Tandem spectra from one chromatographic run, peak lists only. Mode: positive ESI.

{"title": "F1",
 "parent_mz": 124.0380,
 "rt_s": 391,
 "peak_list": {"83.0598": 671, "102.9734": 919, "115.9624": 671, "124.0389": 10000}}

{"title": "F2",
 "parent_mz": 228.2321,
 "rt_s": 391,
 "peak_list": {"84.0811": 208, "115.9660": 196, "125.0928": 358, "142.9796": 254, "145.9527": 265, "150.0580": 311, "163.0388": 254, "163.9710": 438, "177.9548": 288, "180.9791": 173, "181.9501": 242, "184.1053": 404, "187.9867": 254, "189.0770": 231, "200.9284": 404, "204.9724": 519, "205.9938": 288, "219.0140": 288, "222.1516": 381, "228.2315": 10000}}

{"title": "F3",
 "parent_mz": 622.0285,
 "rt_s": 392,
 "peak_list": {"85.0670": 1975, "160.9582": 1070, "172.8878": 864, "179.0004": 1440, "180.9216": 1070, "189.0082": 823, "192.8876": 1399, "198.0928": 823, "267.9492": 864, "269.9276": 988, "274.9337": 823, "284.8353": 905, "292.9213": 1029, "333.2098": 1193, "349.9690": 823, "351.9703": 988, "364.9536": 1070, "367.2002": 864, "367.9911": 1276, "370.8457": 1070, "404.8309": 1399, "441.0873": 905, "448.7538": 947, "449.8412": 1235, "452.9016": 823, "473.2719": 1152, "477.9997": 1193, "479.1138": 905, "524.8052": 1193, "555.4562": 1440, "577.9888": 1399, "599.1721": 1111, "602.0574": 1111, "619.1315": 988, "619.3635": 1522, "622.0333": 10000}}

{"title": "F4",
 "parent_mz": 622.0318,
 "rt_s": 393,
 "peak_list": {"103.0405": 765, "125.9932": 765, "148.0382": 765, "166.9048": 683, "168.0048": 629, "186.9619": 683, "191.1333": 1011, "195.0953": 792, "206.9762": 738, "210.9228": 765, "221.8821": 629, "227.9529": 847, "241.9416": 656, "243.9176": 683, "263.9911": 847, "286.9349": 629, "291.9698": 874, "292.9224": 765, "329.9507": 683, "341.0555": 738, "351.9545": 601, "353.9525": 738, "361.2347": 710, "383.8613": 574, "393.9617": 656, "478.0044": 1339, "539.9913": 738, "552.1414": 574, "558.9909": 792, "559.5503": 765, "578.6856": 765, "580.9039": 574, "597.9914": 601, "610.5370": 820, "619.3795": 1202, "622.0305": 10000}}

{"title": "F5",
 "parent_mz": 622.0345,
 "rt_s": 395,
 "peak_list": {"150.0547": 1000, "189.0780": 750, "202.9126": 928, "208.0204": 714, "229.9235": 964, "278.7141": 1143, "281.8852": 714, "285.9588": 822, "304.3753": 1107, "347.9624": 714, "351.9653": 1179, "369.2290": 714, "373.9729": 1428, "376.0538": 1071, "384.9130": 1000, "393.9717": 2250, "411.9909": 928, "421.4392": 786, "434.8257": 750, "454.1094": 1393, "455.0502": 822, "457.9884": 964, "461.9615": 1071, "475.9876": 1643, "491.7722": 1285, "519.0825": 750, "529.1290": 857, "540.0029": 1786, "546.8885": 786, "558.8884": 750, "565.9030": 1143, "575.4606": 928, "578.9941": 750, "583.0612": 893, "619.3515": 964, "622.0300": 10000}}

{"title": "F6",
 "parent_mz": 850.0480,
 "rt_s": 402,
 "peak_list": {"87.0394": 698, "176.9046": 651, "227.9260": 674, "245.9330": 767, "267.9973": 512, "268.9294": 512, "286.9832": 605, "299.9282": 628, "311.7988": 581, "319.0472": 651, "332.9951": 605, "358.8112": 512, "445.0217": 674, "470.1112": 581, "504.7925": 558, "547.9094": 674, "640.7822": 512, "644.9991": 535, "655.9727": 790, "674.1338": 814, "675.9869": 1860, "696.0075": 535, "748.7917": 535, "769.0081": 512, "788.4155": 512, "796.9538": 605, "803.8601": 698, "805.5378": 628, "807.0068": 512, "807.9346": 581, "808.0017": 10000, "809.0051": 1000, "822.0158": 581, "832.0322": 535, "840.5771": 512, "850.0472": 2861}}

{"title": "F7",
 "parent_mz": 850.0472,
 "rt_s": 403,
 "peak_list": {"175.9830": 1083, "216.9539": 1208, "226.9935": 958, "245.9389": 1292, "254.9712": 1625, "255.9504": 958, "276.9721": 1292, "299.0289": 1292, "305.1248": 1042, "310.9647": 1083, "317.9008": 1250, "328.9591": 917, "338.9545": 1083, "356.8421": 1500, "359.9386": 1208, "370.9829": 1333, "420.7462": 958, "473.9446": 875, "484.7971": 958, "554.7712": 1000, "563.9720": 1666, "586.8488": 1125, "610.0918": 875, "612.5093": 1250, "651.8674": 875, "669.4371": 1000, "714.0370": 875, "718.6234": 958, "777.3718": 1042, "791.3972": 1459, "797.2894": 1292, "807.9299": 2666, "808.0010": 10000, "809.0015": 2583, "810.0012": 1208, "850.0420": 4500}}

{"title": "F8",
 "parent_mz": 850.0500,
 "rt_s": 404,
 "peak_list": {"86.0946": 803, "123.0024": 903, "194.8733": 803, "227.9249": 736, "280.9201": 970, "313.0382": 769, "317.9388": 2274, "319.9348": 736, "329.9674": 736, "335.9523": 803, "388.9754": 769, "422.7755": 1371, "426.7815": 1037, "461.0094": 769, "465.7387": 936, "543.9672": 769, "567.2692": 836, "598.3690": 1070, "618.7045": 769, "635.3609": 836, "657.2759": 870, "675.9710": 903, "676.9695": 1070, "693.9825": 836, "718.2782": 769, "719.4703": 1271, "741.6609": 870, "759.6456": 936, "796.5986": 1003, "797.5211": 903, "803.3889": 1137, "807.9987": 10000, "808.9994": 1271, "809.0325": 1605, "810.0168": 1405, "850.0483": 2810}}

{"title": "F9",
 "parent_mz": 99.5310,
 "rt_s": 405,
 "peak_list": {"87.0047": 2954, "92.9468": 3523, "96.1014": 4204, "97.0109": 10000}}

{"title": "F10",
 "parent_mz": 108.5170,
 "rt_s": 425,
 "peak_list": {"86.0057": 3750, "88.0048": 4443, "94.0129": 4583, "96.0089": 8887, "97.0064": 4307, "98.0106": 10000, "106.0169": 3193}}

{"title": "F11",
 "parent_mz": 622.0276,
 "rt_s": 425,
 "peak_list": {"119.0760": 438, "158.8672": 402, "164.9986": 547, "206.9735": 402, "210.9899": 547, "241.9456": 529, "243.9368": 438, "246.9220": 675, "248.8850": 402, "250.9008": 402, "265.9478": 438, "305.9556": 456, "317.0263": 420, "320.9805": 438, "350.9510": 475, "351.9570": 693, "352.9416": 456, "373.9630": 547, "382.6925": 620, "403.8839": 420, "433.9966": 584, "444.0064": 511, "458.0815": 511, "468.4274": 566, "475.9850": 475, "511.7346": 420, "520.5414": 547, "524.7676": 438, "539.9952": 1040, "545.2768": 529, "575.1924": 420, "585.9420": 638, "619.3290": 420, "619.3692": 420, "619.4138": 456, "622.0281": 10000}}

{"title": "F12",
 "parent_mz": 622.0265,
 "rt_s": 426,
 "peak_list": {"165.9417": 540, "224.9998": 514, "227.9372": 514, "228.9665": 668, "245.9184": 514, "245.9402": 1028, "288.9302": 643, "310.9458": 488, "316.8716": 540, "319.0247": 565, "353.9600": 514, "354.9462": 668, "363.0299": 591, "365.9021": 643, "391.9545": 591, "395.1062": 668, "404.8723": 874, "412.7712": 643, "413.1123": 643, "414.9479": 540, "418.9792": 617, "437.8719": 565, "440.7187": 540, "496.0119": 591, "506.8140": 540, "512.2355": 540, "556.3530": 720, "558.0169": 1182, "559.7761": 643, "559.8170": 874, "560.3962": 797, "573.6227": 823, "611.8063": 514, "619.3561": 591, "619.3793": 823, "622.0320": 10000}}

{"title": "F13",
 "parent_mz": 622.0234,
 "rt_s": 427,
 "peak_list": {"241.9448": 640, "243.9421": 924, "245.9419": 521, "246.9241": 1042, "248.9165": 640, "249.2506": 592, "267.9279": 521, "275.7878": 687, "303.9848": 758, "304.8211": 782, "323.2885": 806, "330.7357": 521, "332.9524": 758, "361.9844": 782, "362.7175": 545, "391.9942": 569, "392.9763": 545, "393.9680": 782, "406.8547": 782, "408.3984": 521, "425.7430": 545, "475.9932": 640, "480.7484": 545, "481.7230": 735, "518.7097": 521, "518.9563": 924, "540.7825": 521, "541.0270": 687, "549.0599": 592, "557.9984": 640, "562.0073": 592, "569.1584": 545, "615.9852": 545, "619.3591": 521, "620.3853": 1588, "622.0287": 10000}}

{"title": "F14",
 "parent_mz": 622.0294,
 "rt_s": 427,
 "peak_list": {"136.9172": 645, "149.1037": 850, "165.9444": 1642, "192.0248": 704, "247.9416": 674, "268.9859": 762, "272.8510": 1232, "288.9309": 733, "290.9210": 587, "292.9412": 792, "293.9373": 645, "296.8945": 821, "336.9517": 645, "337.2047": 674, "362.0644": 792, "393.0391": 733, "393.9747": 1349, "395.4780": 792, "460.8408": 674, "463.2217": 762, "502.7542": 821, "536.6791": 909, "539.0218": 587, "540.0270": 616, "560.6672": 587, "562.3432": 1232, "562.7786": 645, "566.8121": 674, "572.7189": 762, "577.0101": 880, "578.7363": 792, "594.9683": 733, "618.4495": 939, "619.3833": 1085, "620.3344": 733, "622.0266": 10000}}

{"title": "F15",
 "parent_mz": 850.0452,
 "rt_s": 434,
 "peak_list": {"175.8964": 839, "175.9810": 710, "189.8997": 903, "226.8974": 839, "235.1139": 806, "248.9123": 710, "368.7610": 1161, "420.8055": 774, "428.7077": 742, "530.7410": 1032, "536.6940": 1129, "543.9543": 1161, "558.6956": 677, "562.9880": 774, "563.9847": 806, "565.1314": 774, "584.2922": 742, "594.0782": 806, "594.8525": 1000, "643.0528": 1000, "675.0015": 774, "675.9827": 1646, "724.0480": 774, "733.0591": 936, "755.5722": 871, "756.2222": 871, "779.0136": 1000, "784.5825": 1064, "804.5950": 742, "807.9302": 1322, "807.9960": 7354, "808.7773": 968, "809.0081": 3582, "809.9128": 710, "848.0228": 806, "850.0513": 10000}}

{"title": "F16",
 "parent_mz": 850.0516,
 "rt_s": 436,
 "peak_list": {"146.9780": 917, "147.1130": 802, "194.9874": 602, "212.9208": 745, "232.9213": 602, "247.9381": 659, "274.0670": 917, "299.9198": 630, "327.2380": 659, "361.9394": 573, "374.9750": 688, "415.2935": 774, "439.9887": 602, "440.1306": 745, "451.9456": 859, "451.9799": 717, "470.9830": 745, "490.7504": 573, "510.3038": 745, "523.9703": 888, "524.8170": 602, "538.7806": 688, "543.9402": 717, "544.9347": 659, "570.1274": 802, "591.2630": 688, "637.6213": 602, "723.8697": 717, "769.7887": 688, "789.9702": 774, "800.3755": 717, "807.9261": 1863, "807.9951": 10000, "809.0011": 2578, "828.6957": 688, "850.0425": 2922}}

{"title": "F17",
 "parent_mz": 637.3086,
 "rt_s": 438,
 "peak_list": {"141.0694": 682, "147.1193": 1549, "183.0196": 604, "239.0464": 1050, "242.8588": 604, "272.8551": 971, "290.8552": 630, "312.8578": 604, "337.0244": 3833, "338.0327": 1024, "357.0246": 682, "367.7113": 577, "372.7852": 577, "393.0843": 3518, "394.0852": 1942, "424.4119": 761, "431.1523": 630, "451.0280": 761, "454.7708": 604, "469.1187": 577, "525.1773": 1917, "528.2041": 709, "555.6534": 577, "564.7568": 682, "568.6857": 630, "571.0495": 735, "571.9839": 709, "579.5534": 656, "580.8449": 761, "581.2369": 6875, "582.2458": 2047, "582.9592": 577, "586.7199": 735, "602.5966": 630, "613.4227": 787, "637.3105": 10000}}

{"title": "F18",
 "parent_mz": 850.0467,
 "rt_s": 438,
 "peak_list": {"123.0515": 795, "202.0171": 927, "226.9307": 729, "312.1867": 695, "314.9320": 729, "319.9337": 762, "327.1345": 695, "327.9821": 894, "334.1005": 861, "340.8835": 695, "348.8666": 795, "374.8895": 828, "419.0357": 795, "471.9465": 762, "516.3178": 795, "521.3517": 762, "523.9917": 1589, "527.4891": 762, "543.9594": 1490, "563.9656": 927, "565.7207": 994, "574.7300": 795, "604.2863": 861, "680.8716": 861, "689.4510": 861, "695.0035": 795, "709.3887": 1390, "738.2549": 762, "759.5464": 695, "774.8021": 695, "805.0052": 927, "807.9995": 10000, "809.0065": 1655, "809.2640": 795, "824.5507": 1192, "850.0445": 5264}}

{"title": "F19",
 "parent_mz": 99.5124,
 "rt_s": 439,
 "peak_list": {"88.0057": 9302, "92.9463": 1401, "93.0360": 2102, "97.0083": 10000}}

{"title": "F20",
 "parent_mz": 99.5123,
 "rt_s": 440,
 "peak_list": {"78.9976": 839, "79.0151": 1484, "88.0028": 2258, "88.0202": 1420, "96.0104": 3936, "97.0101": 10000, "98.0107": 2194}}

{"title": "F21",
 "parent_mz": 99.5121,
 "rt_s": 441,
 "peak_list": {"74.9370": 2222, "79.0175": 5186, "87.0060": 3333, "97.0099": 10000, "98.0045": 4197}}

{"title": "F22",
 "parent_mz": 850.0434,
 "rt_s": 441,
 "peak_list": {"171.0446": 706, "202.0075": 863, "227.9342": 1569, "240.9551": 1020, "281.0156": 1098, "305.8032": 863, "316.1427": 745, "331.2272": 1098, "332.9641": 1216, "349.2249": 823, "354.9521": 863, "378.7646": 1098, "386.7986": 902, "412.9275": 1177, "419.9130": 745, "543.9526": 745, "563.2096": 706, "576.0503": 1059, "583.9052": 706, "601.8782": 863, "618.4570": 902, "642.8016": 1020, "675.9946": 3491, "712.7199": 941, "747.4749": 745, "755.0229": 980, "786.1180": 980, "807.9391": 1098, "808.0052": 10000, "808.7048": 823, "809.0046": 784, "810.0151": 784, "810.8553": 1020, "811.0279": 823, "846.5719": 1020, "850.0508": 5728}}

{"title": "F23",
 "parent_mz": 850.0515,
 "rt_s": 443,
 "peak_list": {"81.0119": 820, "192.9888": 1213, "265.2016": 1115, "313.2179": 1115, "320.9207": 820, "331.1938": 688, "331.2252": 754, "339.9407": 688, "340.8002": 885, "451.9537": 1147, "452.9366": 754, "471.9756": 1213, "488.7025": 885, "493.4005": 1115, "522.7279": 853, "554.9509": 820, "555.2796": 820, "563.9906": 918, "598.7406": 688, "666.6149": 1311, "675.9902": 1836, "679.4036": 754, "697.1763": 984, "698.3278": 853, "721.0884": 951, "726.4718": 721, "753.5266": 1147, "785.0073": 721, "805.0250": 1082, "805.0581": 820, "807.9977": 10000, "808.9965": 3606, "810.3743": 787, "811.0060": 721, "836.5761": 1410, "850.0494": 5015}}

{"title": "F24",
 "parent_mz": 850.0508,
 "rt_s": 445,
 "peak_list": {"232.9264": 843, "236.2375": 759, "245.9351": 618, "282.7505": 590, "299.9251": 562, "302.2470": 506, "327.0389": 534, "331.2160": 1039, "338.9131": 646, "345.7773": 590, "345.9402": 590, "431.9877": 899, "458.7648": 731, "464.7505": 590, "471.9474": 703, "472.2476": 674, "485.3991": 562, "486.6925": 646, "536.2076": 534, "550.4882": 899, "552.0888": 618, "568.0076": 534, "655.9895": 1068, "675.9797": 1938, "694.0020": 815, "743.4930": 731, "764.9481": 618, "804.6465": 731, "807.9227": 562, "807.9960": 10000, "808.9664": 1039, "809.0148": 1377, "835.1002": 562, "846.5191": 983, "846.7075": 618, "850.0403": 2949}}

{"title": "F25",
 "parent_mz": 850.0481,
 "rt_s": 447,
 "peak_list": {"140.0679": 648, "175.9873": 698, "212.9158": 648, "255.9685": 524, "276.9714": 524, "280.9465": 499, "319.9333": 648, "346.7960": 474, "355.1969": 1047, "388.9924": 1097, "395.8170": 524, "411.9418": 1571, "451.9574": 923, "481.7846": 798, "519.7759": 573, "541.9706": 823, "543.9753": 748, "563.9664": 1372, "601.6082": 723, "612.0839": 848, "620.8654": 573, "635.6979": 549, "675.9222": 474, "675.9869": 1222, "677.9923": 598, "681.4282": 549, "712.9564": 499, "748.7160": 673, "749.5923": 997, "766.9211": 698, "807.8652": 923, "807.9094": 1047, "807.9977": 10000, "808.9705": 1372, "809.0507": 1072, "846.5884": 923}}

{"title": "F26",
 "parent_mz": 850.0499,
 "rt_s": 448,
 "peak_list": {"87.0428": 781, "158.9877": 656, "180.9913": 938, "205.9537": 844, "280.2362": 844, "284.1929": 656, "285.1358": 719, "297.9342": 656, "299.9399": 844, "319.9329": 1188, "320.9002": 719, "359.9376": 1406, "362.2878": 906, "392.9573": 1000, "394.6885": 687, "409.9380": 781, "458.2828": 719, "459.0443": 656, "486.8917": 719, "488.0009": 875, "497.1523": 875, "563.9692": 1125, "572.0023": 781, "655.9511": 812, "675.9839": 1656, "680.2541": 750, "694.0242": 1000, "704.6583": 687, "721.7826": 875, "739.5137": 969, "749.6838": 750, "808.0044": 10000, "809.0107": 2969, "810.0131": 687, "823.9194": 687, "850.0446": 5127}}

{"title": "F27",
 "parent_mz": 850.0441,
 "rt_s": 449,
 "peak_list": {"108.0866": 909, "156.9919": 641, "173.9802": 562, "254.1067": 562, "308.7701": 562, "317.9407": 695, "352.7679": 695, "436.8058": 562, "460.9958": 535, "482.9769": 562, "496.1605": 588, "498.7378": 562, "502.8454": 641, "531.6751": 562, "563.9515": 562, "573.9958": 535, "604.8373": 588, "621.6310": 722, "641.6797": 749, "671.2804": 535, "673.6158": 562, "675.9536": 668, "675.9841": 535, "695.1303": 1016, "696.1014": 829, "715.9415": 535, "732.9771": 989, "740.2233": 936, "807.8816": 562, "808.0045": 10000, "808.8484": 562, "808.9993": 3423, "809.8859": 535, "809.9896": 775, "846.6340": 695, "850.0450": 2300}}

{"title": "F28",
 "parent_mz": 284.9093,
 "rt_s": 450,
 "peak_list": {"81.0698": 3623, "83.0821": 2464, "101.0592": 4204, "113.1352": 3479, "117.9580": 2898, "135.1147": 2464, "152.0599": 2464, "157.1209": 3479, "192.8795": 6524, "202.8696": 2753, "211.1454": 4783, "213.8926": 2319, "215.0039": 3913, "226.8946": 4494, "228.8955": 2608, "231.8985": 3479, "233.9016": 10000, "234.9048": 2898, "235.8890": 2608, "235.9073": 2753, "237.9244": 2608, "238.8745": 2898, "252.9138": 4783, "253.8731": 2464, "261.8955": 6234, "263.8728": 2608, "265.2538": 4783, "277.9170": 4494, "279.9031": 5072, "280.8990": 3913, "281.9034": 2608, "281.9301": 4349, "283.1519": 4057, "283.2614": 4783}}

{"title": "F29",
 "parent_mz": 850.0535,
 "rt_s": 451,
 "peak_list": {"87.0419": 554, "185.0752": 623, "200.1826": 831, "203.1308": 554, "243.9518": 1016, "247.0036": 485, "251.9125": 485, "256.1193": 508, "293.9216": 623, "297.0093": 924, "299.9319": 554, "317.0184": 554, "329.1929": 485, "338.9256": 508, "404.0446": 670, "430.8789": 508, "457.1003": 670, "471.9500": 485, "510.2007": 508, "543.9435": 485, "608.9844": 508, "675.9898": 623, "693.9902": 901, "695.9960": 485, "747.6927": 577, "768.9706": 485, "795.5701": 531, "799.8716": 577, "800.9812": 831, "808.0051": 10000, "808.8323": 831, "808.9415": 762, "808.9968": 1732, "832.8795": 786, "847.3410": 670, "850.0426": 2910}}

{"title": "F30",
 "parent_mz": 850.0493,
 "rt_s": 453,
 "peak_list": {"164.9590": 914, "202.9689": 679, "203.8746": 601, "245.9319": 652, "265.9990": 470, "305.1712": 444, "337.2027": 809, "339.9161": 731, "340.9424": 940, "406.8875": 496, "408.9451": 496, "451.5268": 627, "481.9941": 652, "525.6624": 601, "563.9677": 940, "574.4457": 601, "618.6313": 522, "635.9064": 548, "655.9673": 731, "672.7462": 574, "674.7224": 496, "675.9918": 679, "676.9817": 627, "684.8786": 496, "690.0670": 862, "695.9935": 1332, "701.5130": 522, "725.9486": 470, "750.5101": 574, "771.6991": 522, "772.7508": 652, "773.6980": 627, "808.0050": 10000, "809.0059": 1462, "848.3378": 731, "850.0444": 2742}}

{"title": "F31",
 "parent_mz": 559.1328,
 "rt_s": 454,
 "peak_list": {"149.0449": 950, "174.9976": 826, "176.1548": 868, "185.0326": 1074, "223.0635": 868, "227.0246": 1033, "227.0475": 2273, "270.9745": 992, "285.0265": 826, "289.0061": 826, "299.0806": 1074, "300.0704": 909, "302.0597": 1405, "329.0170": 1364, "332.7849": 1033, "333.6529": 950, "357.0666": 2067, "358.0709": 785, "371.2286": 1198, "373.0970": 1528, "374.0988": 1157, "375.7453": 1281, "390.9158": 950, "398.7516": 1322, "411.7804": 992, "418.7445": 868, "442.9422": 2025, "476.7521": 992, "486.7424": 950, "493.7303": 950, "496.0170": 1322, "515.9628": 868, "518.9039": 868, "538.6721": 868, "545.0744": 1281, "559.1293": 10000}}

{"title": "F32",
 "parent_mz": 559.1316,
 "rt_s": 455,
 "peak_list": {"87.0456": 366, "145.0136": 449, "189.8985": 366, "223.0585": 416, "225.0460": 1048, "234.1794": 549, "240.8362": 466, "250.0586": 649, "252.8496": 433, "265.7694": 383, "293.8982": 482, "297.0847": 366, "298.0874": 383, "301.0408": 399, "304.9146": 366, "305.0016": 649, "344.7632": 366, "349.8474": 466, "356.0648": 533, "357.0272": 383, "357.0551": 399, "371.9644": 466, "373.1039": 549, "374.1104": 566, "401.3544": 549, "449.9833": 433, "457.1346": 632, "466.6945": 383, "476.0315": 433, "480.8324": 383, "491.7195": 383, "509.9668": 383, "517.5345": 549, "537.7606": 399, "556.4396": 383, "559.1335": 10000}}

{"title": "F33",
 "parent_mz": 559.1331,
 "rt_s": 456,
 "peak_list": {"85.1008": 435, "99.9864": 531, "132.9882": 435, "190.8886": 555, "194.8709": 918, "219.0633": 676, "223.0616": 483, "226.0611": 652, "227.0352": 604, "238.9214": 483, "250.9648": 724, "264.8495": 749, "266.8905": 483, "266.9999": 483, "286.0163": 435, "286.0425": 773, "301.1300": 483, "302.0677": 531, "304.8165": 459, "332.8980": 435, "356.0396": 459, "357.0584": 435, "435.9740": 652, "436.9177": 652, "438.7315": 483, "441.8098": 724, "466.6904": 531, "484.6707": 459, "489.7047": 580, "495.8196": 604, "510.7421": 652, "520.7259": 555, "525.4960": 580, "531.9796": 555, "539.8395": 604, "559.1318": 10000}}

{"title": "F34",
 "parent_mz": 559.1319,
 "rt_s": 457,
 "peak_list": {"115.9617": 550, "132.9781": 615, "183.0954": 647, "189.0048": 712, "207.0202": 745, "227.0401": 679, "251.9869": 615, "274.9195": 679, "282.0403": 453, "284.9357": 1036, "285.0001": 550, "293.3435": 1003, "301.0712": 1036, "343.8677": 745, "356.0700": 712, "357.1855": 583, "362.2171": 777, "371.0932": 518, "372.0360": 777, "373.0988": 679, "404.7914": 809, "466.6580": 842, "478.7808": 550, "496.2973": 809, "497.0373": 583, "498.4668": 356, "498.5872": 971, "507.4572": 712, "515.1198": 874, "515.1717": 421, "528.1179": 615, "532.6523": 745, "539.8504": 842, "541.3890": 486, "556.8467": 356, "559.1357": 10000}}

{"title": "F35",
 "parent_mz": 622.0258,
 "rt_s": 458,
 "peak_list": {"175.1319": 636, "212.9122": 417, "227.9201": 457, "228.9119": 756, "233.1749": 855, "235.1711": 398, "245.9269": 735, "247.9507": 398, "248.9112": 398, "268.9088": 895, "269.9387": 557, "285.9635": 537, "294.9491": 378, "304.3807": 398, "311.2531": 437, "331.9539": 756, "337.2094": 815, "350.8000": 497, "351.9424": 656, "353.9584": 398, "395.1781": 517, "459.7375": 437, "485.7040": 417, "540.0146": 557, "540.5338": 398, "558.9623": 417, "563.1243": 398, "574.7557": 477, "576.4254": 437, "577.4500": 437, "585.5411": 576, "614.6354": 398, "617.9222": 616, "619.3725": 875, "620.3519": 437, "622.0270": 10000}}

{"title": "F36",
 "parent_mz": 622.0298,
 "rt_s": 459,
 "peak_list": {"117.0904": 671, "164.9264": 425, "175.1242": 693, "204.1364": 693, "228.9431": 582, "247.9188": 739, "263.9539": 425, "265.9482": 470, "269.8065": 492, "292.1353": 425, "295.2713": 537, "322.0210": 470, "331.9530": 760, "333.9474": 537, "361.8646": 515, "393.0003": 537, "405.6732": 515, "413.9663": 760, "415.9702": 425, "434.7575": 425, "435.1262": 515, "444.1670": 604, "455.9682": 537, "459.2655": 425, "490.7412": 582, "491.7234": 515, "539.9511": 559, "540.0077": 783, "555.6173": 693, "571.4323": 716, "573.3839": 515, "574.8492": 447, "578.9695": 447, "605.1257": 649, "619.3740": 1902, "622.0300": 10000}}

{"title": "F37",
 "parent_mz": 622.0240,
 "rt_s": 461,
 "peak_list": {"81.0711": 718, "117.0869": 718, "170.9918": 884, "173.1164": 663, "175.1318": 718, "226.9245": 690, "240.9229": 967, "247.0938": 746, "247.9311": 1077, "265.9425": 580, "279.1178": 690, "287.9446": 1050, "289.9442": 773, "311.9481": 1077, "329.9564": 718, "331.9554": 635, "367.2560": 884, "373.9746": 608, "377.8472": 608, "428.0074": 829, "433.7604": 690, "447.9052": 608, "450.9508": 829, "458.7409": 580, "460.8575": 829, "468.9411": 580, "481.8820": 663, "506.0519": 801, "510.4355": 718, "539.5931": 856, "548.3882": 801, "574.6893": 773, "596.8270": 718, "607.7137": 939, "619.3477": 1409, "622.0276": 10000}}

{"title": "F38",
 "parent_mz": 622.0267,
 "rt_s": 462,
 "peak_list": {"87.0438": 439, "164.9509": 580, "210.9813": 407, "216.8197": 407, "235.1831": 502, "243.9385": 360, "252.8616": 392, "262.9256": 360, "265.7289": 407, "267.9431": 329, "275.2687": 360, "289.9432": 470, "290.9822": 407, "292.9234": 345, "332.9434": 360, "340.2236": 360, "357.1994": 329, "407.3052": 329, "437.9522": 329, "438.8499": 611, "455.9709": 345, "458.7197": 470, "478.9787": 423, "509.4575": 454, "519.1611": 329, "525.9022": 517, "528.8281": 360, "539.9472": 360, "555.7369": 360, "555.8668": 423, "574.7999": 407, "596.7592": 454, "600.7693": 376, "619.3676": 1082, "620.3766": 988, "622.0336": 10000}}

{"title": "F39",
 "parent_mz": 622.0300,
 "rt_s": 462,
 "peak_list": {"99.0807": 620, "117.0957": 703, "122.9910": 558, "123.0565": 640, "146.1120": 434, "168.0461": 537, "175.1333": 1426, "185.9831": 723, "245.9386": 475, "274.9337": 579, "285.9515": 558, "288.9259": 682, "292.9235": 496, "369.9708": 454, "393.9714": 640, "404.7030": 620, "413.7147": 537, "413.9743": 537, "430.8540": 454, "446.1545": 475, "455.9940": 847, "496.1070": 682, "537.7452": 599, "540.0143": 744, "555.6422": 558, "556.0978": 661, "558.0211": 1509, "572.6932": 558, "573.3220": 723, "579.4563": 620, "579.7831": 517, "595.0001": 558, "595.9591": 661, "611.4227": 496, "619.3663": 847, "622.0259": 10000}}

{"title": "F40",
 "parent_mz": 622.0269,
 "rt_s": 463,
 "peak_list": {"115.0703": 718, "125.9887": 569, "146.1125": 767, "147.1150": 569, "149.9487": 643, "158.9270": 569, "175.1322": 1163, "204.9722": 718, "212.9128": 643, "224.0062": 544, "229.9211": 643, "233.1774": 1436, "245.9315": 544, "270.0005": 767, "289.9445": 1015, "291.7630": 668, "296.7795": 643, "326.8639": 718, "359.7768": 544, "365.6922": 544, "373.9624": 569, "384.8581": 544, "471.2923": 842, "475.9839": 767, "520.8632": 817, "527.2766": 594, "539.8875": 668, "539.9973": 1139, "552.6819": 619, "558.0094": 1312, "574.8868": 619, "599.4378": 792, "616.4666": 643, "618.3975": 767, "619.3616": 1559, "622.0264": 10000}}

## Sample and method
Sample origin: Mus musculus
Instrument: maXis
Preparation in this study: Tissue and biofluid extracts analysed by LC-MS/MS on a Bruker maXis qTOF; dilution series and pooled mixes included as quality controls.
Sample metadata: material: fluid; treatment: poly I:C, Streptococcus
Project: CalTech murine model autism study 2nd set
